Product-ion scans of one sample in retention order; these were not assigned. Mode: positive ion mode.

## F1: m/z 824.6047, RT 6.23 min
m/z,Intensität %
129.1020,100
136.0750,76
120.0800,72
159.0918,45
110.0711,41
201.1228,30
217.0825,24
197.1254,23
560.2231,21
240.1331,21

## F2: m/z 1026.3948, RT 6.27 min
m/z,Intensität %
120.0799,100
376.1672,48
229.0992,47
341.1461,33
217.0810,25
201.1046,25
489.2491,23
159.0897,19
191.1156,19
213.0860,19

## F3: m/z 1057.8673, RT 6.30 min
m/z,Intensität %
411.1877,100
342.1679,74
524.2726,66
429.1958,62
1016.0233,62
613.3158,51
120.0798,46
159.0932,40
129.1020,39
1015.5267,38

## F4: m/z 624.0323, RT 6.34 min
m/z,Intensität %
622.0295,100
540.0059,12
477.9889,5
558.0154,4
475.9938,3
393.9699,3
455.9871,3
624.0324,2
331.9539,2
413.9747,2

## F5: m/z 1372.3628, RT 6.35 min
m/z,Intensität %
376.1676,100
229.0992,73
341.1450,47
201.1062,42
153.1008,36
489.2506,35
110.0705,29
120.0797,24
202.1046,23
588.3171,22

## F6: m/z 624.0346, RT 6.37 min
m/z,Intensität %
622.0295,100
540.0055,14
477.9880,6
558.0164,4
393.9697,4
475.9917,3
455.9857,3
415.9709,3
413.9768,2
624.0314,2

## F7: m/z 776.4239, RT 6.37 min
m/z,Intensität %
129.1022,100
120.0800,71
185.1274,53
157.1324,48
136.0762,45
110.0694,35
217.1342,32
159.0907,30
187.1061,25
272.1238,25

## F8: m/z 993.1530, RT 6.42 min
m/z,Intensität %
120.0784,100
129.0996,60
187.1044,43
159.0888,34
215.0997,33
110.0691,33
226.1147,32
231.0534,30
102.0509,25
136.0726,24

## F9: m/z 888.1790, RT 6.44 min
m/z,Intensität %
129.1004,100
136.0749,52
120.0788,39
130.0639,35
143.1155,32
110.0708,30
159.0891,27
213.0817,23
243.1306,23
201.1211,22

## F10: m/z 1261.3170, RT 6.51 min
m/z,Intensität %
120.0798,100
129.1010,98
136.0749,64
284.1218,57
132.1014,44
110.0694,41
189.1205,39
226.1159,38
656.5816,36
219.1124,30

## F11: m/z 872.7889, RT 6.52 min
m/z,Intensität %
129.1014,100
120.0793,64
136.0746,56
110.0696,49
215.1345,32
240.1335,30
102.0530,27
201.1208,24
241.0753,24
226.1142,23

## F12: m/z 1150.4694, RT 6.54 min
m/z,Intensität %
129.1006,100
120.0790,77
136.0741,56
284.1203,39
132.0983,32
110.0705,30
226.1155,26
102.0533,25
189.1205,25
226.1552,25

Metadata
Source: Homo sapiens
Instrument: maXis
Run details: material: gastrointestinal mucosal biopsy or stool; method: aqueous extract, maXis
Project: Human dataset
